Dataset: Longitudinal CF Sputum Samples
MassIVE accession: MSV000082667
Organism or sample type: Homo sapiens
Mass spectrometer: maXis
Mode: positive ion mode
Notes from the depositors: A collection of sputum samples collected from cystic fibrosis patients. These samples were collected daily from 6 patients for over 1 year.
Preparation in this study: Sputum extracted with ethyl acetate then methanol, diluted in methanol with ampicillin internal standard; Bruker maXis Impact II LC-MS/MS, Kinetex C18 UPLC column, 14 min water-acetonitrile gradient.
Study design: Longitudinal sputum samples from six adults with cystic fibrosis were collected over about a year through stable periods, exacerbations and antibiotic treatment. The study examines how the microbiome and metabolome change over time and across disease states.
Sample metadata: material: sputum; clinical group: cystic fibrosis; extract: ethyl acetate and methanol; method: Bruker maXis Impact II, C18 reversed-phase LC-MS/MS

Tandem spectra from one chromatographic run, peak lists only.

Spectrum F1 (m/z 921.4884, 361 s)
minor (up to 25%) at m/z 86.097, 159.090, 201.136, 215.140, 227.172, 242.151, 244.136, 356.221, 366.142, 415.220, 437.184, 489.251, 536.255, 616.353, 649.338, 734.872, 789.997, 791.905, 855.935.
major (over 25%) at m/z 243.135, 261.147, 374.227.

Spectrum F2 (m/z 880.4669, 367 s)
minor (up to 25%) at m/z 86.095, 264.271, 265.268, 282.272, 343.198, 404.197, 416.211, 437.193, 444.329, 445.331, 467.209, 468.228, 601.519, 605.528, 726.918, 791.091, 797.231, 872.801, 880.474.
major (over 25%) at m/z 462.340, 463.345, 603.534.

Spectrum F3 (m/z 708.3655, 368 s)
minor (up to 25%) at m/z 119.086, 120.077, 136.076, 171.081, 219.130, 223.018, 249.157, 251.149, 268.224, 269.228, 356.250, 415.220, 437.258, 508.262, 582.330, 591.292, 606.242, 622.321, 655.380.
major (over 25%) at m/z 184.072, 437.192, 438.195.

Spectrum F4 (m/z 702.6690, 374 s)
minor (up to 25%) at m/z 229.116, 256.100, 269.114, 340.290, 358.193, 387.192, 425.212, 472.183, 512.244, 515.233, 561.517, 563.539, 616.279, 660.314, 669.303, 687.311.
major (over 25%) at m/z 184.073, 255.095, 273.107, 339.290, 386.190, 659.307.

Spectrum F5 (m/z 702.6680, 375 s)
minor (up to 25%) at m/z 154.079, 185.074, 255.097, 269.106, 273.108, 339.287, 340.295, 358.195, 363.147, 364.263, 386.191, 437.208, 512.245, 515.234, 561.516, 616.277, 659.313, 660.307, 661.315, 669.306, 687.309.
major (over 25%) at m/z 184.073.

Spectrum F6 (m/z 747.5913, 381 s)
minor (up to 25%) at m/z 84.084, 109.100, 149.135, 178.100, 185.076, 186.073, 242.152, 265.254, 267.265, 483.326, 603.532, 604.552, 607.552, 608.739, 745.635.
major (over 25%) at m/z 184.073, 605.547, 606.551.

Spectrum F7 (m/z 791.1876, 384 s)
minor (up to 25%) at m/z 184.073, 341.146, 352.283, 358.169, 603.535, 604.541, 607.559, 788.614, 789.623.
major (over 25%) at m/z 605.549, 606.553.

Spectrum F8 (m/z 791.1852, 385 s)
minor (up to 25%) at m/z 184.074, 341.145, 341.302, 352.282, 358.172, 603.531, 604.537, 607.558, 608.564, 788.616, 789.618.
major (over 25%) at m/z 605.549, 606.554.

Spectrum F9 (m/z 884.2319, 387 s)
minor (up to 25%) at m/z 147.076, 212.109, 215.157, 341.142, 473.302, 569.300, 570.800, 583.332, 603.537, 605.557, 606.557, 606.602, 622.355, 719.423, 741.498, 753.414, 767.416, 812.666, 882.711.
major (over 25%) at m/z 358.172, 627.531, 628.536.

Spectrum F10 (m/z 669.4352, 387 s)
minor (up to 25%) at m/z 126.053, 169.069, 187.080, 265.120, 282.274, 309.166, 357.213, 420.263, 443.229, 554.684, 612.595, 614.629, 630.609, 631.607, 632.624, 660.948.
major (over 25%) at m/z 138.055, 168.067, 186.076, 204.086, 264.269, 366.132.

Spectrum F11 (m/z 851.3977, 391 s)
minor (up to 25%) at m/z 86.097, 120.080, 168.061, 173.136, 205.089, 249.153, 264.260, 265.271, 277.152, 348.190, 384.255, 393.197, 438.196, 439.195, 453.220, 591.532, 605.535, 606.549, 747.407, 807.992.
major (over 25%) at m/z 184.072, 437.191.

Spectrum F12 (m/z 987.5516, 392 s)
minor (up to 25%) at m/z 360.184, 366.131, 471.250, 478.292, 479.293, 480.376, 481.313, 521.345, 522.247, 524.269, 584.340, 605.558, 750.675, 761.398, 805.783, 808.598, 816.424, 869.142, 984.186, 987.554.
major (over 25%) at m/z 358.171, 359.178.

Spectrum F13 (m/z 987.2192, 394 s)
minor (up to 25%) at m/z 257.153, 261.113, 313.309, 326.183, 342.139, 359.172, 471.254, 480.301, 503.288, 520.334, 542.321, 543.325, 605.557, 690.374, 761.883, 778.231, 778.943, 821.453, 920.465, 969.578, 983.548.
major (over 25%) at m/z 358.169.

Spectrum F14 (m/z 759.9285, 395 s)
minor (up to 25%) at m/z 168.066, 185.071, 186.078, 313.274, 338.272, 365.309, 386.244, 420.322, 520.503, 542.307, 575.494, 578.541, 616.576, 697.430.
major (over 25%) at m/z 184.074, 204.085, 274.090, 292.105, 337.273, 339.290, 366.142, 577.517.

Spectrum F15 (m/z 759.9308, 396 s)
minor (up to 25%) at m/z 200.112, 275.098, 292.102, 338.277, 340.291, 420.319, 578.518, 579.527, 616.577, 619.575.
major (over 25%) at m/z 184.074, 185.079, 186.073, 204.085, 274.091, 337.273, 339.292, 366.135, 520.512, 577.510, 615.570, 617.576.

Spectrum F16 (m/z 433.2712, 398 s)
minor (up to 25%) at m/z 111.121, 116.018, 123.083, 130.054, 144.015, 155.014, 162.021, 190.964, 241.201, 241.250, 241.975, 267.212, 268.219, 285.242, 287.237, 330.241, 370.241, 371.236, 387.264.
major (over 25%) at m/z 133.065, 226.251, 284.242.

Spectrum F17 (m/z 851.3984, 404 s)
minor (up to 25%) at m/z 86.100, 133.067, 138.052, 185.163, 223.970, 229.163, 243.137, 269.078, 274.108, 283.139, 313.276, 358.140, 366.143, 386.248, 439.204, 490.297, 807.993, 848.523, 848.644.
major (over 25%) at m/z 184.073, 437.194, 438.193.

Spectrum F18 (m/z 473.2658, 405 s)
minor (up to 25%) at m/z 195.002, 290.935, 313.270, 326.945, 415.220, 431.191, 434.236, 449.196, 467.205.
major (over 25%) at m/z 433.232.

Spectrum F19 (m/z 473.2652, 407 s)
minor (up to 25%) at m/z 86.097, 112.111, 131.087, 135.080, 145.996, 158.123, 183.107, 184.126, 186.014, 214.186, 227.179, 238.148, 313.274, 352.160, 364.957, 405.092, 415.217, 443.200.
major (over 25%) at m/z 433.231.

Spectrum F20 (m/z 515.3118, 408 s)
minor (up to 25%) at m/z 86.094, 146.980, 313.272, 339.286, 415.224, 460.243, 478.333, 479.337, 485.776, 486.278, 515.314.
major (over 25%) at m/z 104.107, 459.247.

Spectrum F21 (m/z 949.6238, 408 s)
minor (up to 25%) at m/z 104.107, 112.049, 184.073, 195.126, 325.126, 339.289, 361.272, 377.265, 459.243, 460.240, 480.303, 496.397, 498.336, 498.435, 518.409, 519.287, 519.325, 636.324, 797.517.
major (over 25%) at m/z 496.338, 497.344, 518.322.

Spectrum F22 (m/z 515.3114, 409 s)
minor (up to 25%) at m/z 97.066, 104.107, 140.067, 183.067, 184.072, 211.103, 237.184, 260.196, 314.272, 327.151, 327.284, 328.293, 370.266, 385.192, 459.486, 460.251, 485.860, 486.778, 494.776, 512.855, 515.316.
major (over 25%) at m/z 459.246.

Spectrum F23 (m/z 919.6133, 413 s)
minor (up to 25%) at m/z 184.075, 216.065, 299.287, 308.299, 340.294, 379.266, 397.270, 398.273, 419.243, 422.301, 438.288, 462.295, 463.332, 480.375, 481.309, 482.318.
major (over 25%) at m/z 339.286, 440.312, 441.311, 480.307.

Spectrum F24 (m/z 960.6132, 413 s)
minor (up to 25%) at m/z 340.291, 419.254, 462.297, 463.301, 482.313.
major (over 25%) at m/z 339.288, 480.307, 481.311.

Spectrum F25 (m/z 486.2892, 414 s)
minor (up to 25%) at m/z 81.066, 97.104, 98.983, 104.106, 109.100, 123.119, 125.055, 151.145, 155.011, 173.021, 184.076, 185.076, 186.076, 239.238, 309.296, 314.278, 315.281, 340.292, 342.304, 479.185, 483.357.
major (over 25%) at m/z 313.273.

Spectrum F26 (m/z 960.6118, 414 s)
minor (up to 25%) at m/z 340.291, 419.254, 462.297, 463.299, 482.315, 482.359, 483.360.
major (over 25%) at m/z 339.288, 480.307, 481.310.

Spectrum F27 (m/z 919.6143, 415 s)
minor (up to 25%) at m/z 266.282, 285.296, 308.298, 340.291, 341.296, 397.271, 419.251, 422.302, 438.294, 439.297, 441.312, 463.301, 483.360, 504.347, 544.331, 545.337.
major (over 25%) at m/z 339.288, 440.312, 462.299, 480.306, 481.307, 482.358.

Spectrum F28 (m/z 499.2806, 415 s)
minor (up to 25%) at m/z 104.106, 120.962, 125.000, 176.992, 184.072, 195.005, 313.270, 339.286, 340.290, 361.269, 441.234, 457.201, 460.247, 475.348, 476.215, 477.217, 482.360, 483.360, 496.340, 497.344.
major (over 25%) at m/z 459.247, 475.213.

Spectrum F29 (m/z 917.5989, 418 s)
minor (up to 25%) at m/z 104.108, 339.291, 341.299, 438.299, 439.298, 462.292, 483.362, 485.259, 522.354, 523.357, 544.339, 656.572.
major (over 25%) at m/z 480.344, 481.347, 482.358.

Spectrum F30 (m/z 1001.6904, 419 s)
minor (up to 25%) at m/z 104.106, 184.071, 481.345, 482.358, 504.355, 523.359, 524.360, 544.333.
major (over 25%) at m/z 480.343, 522.354, 1001.691.
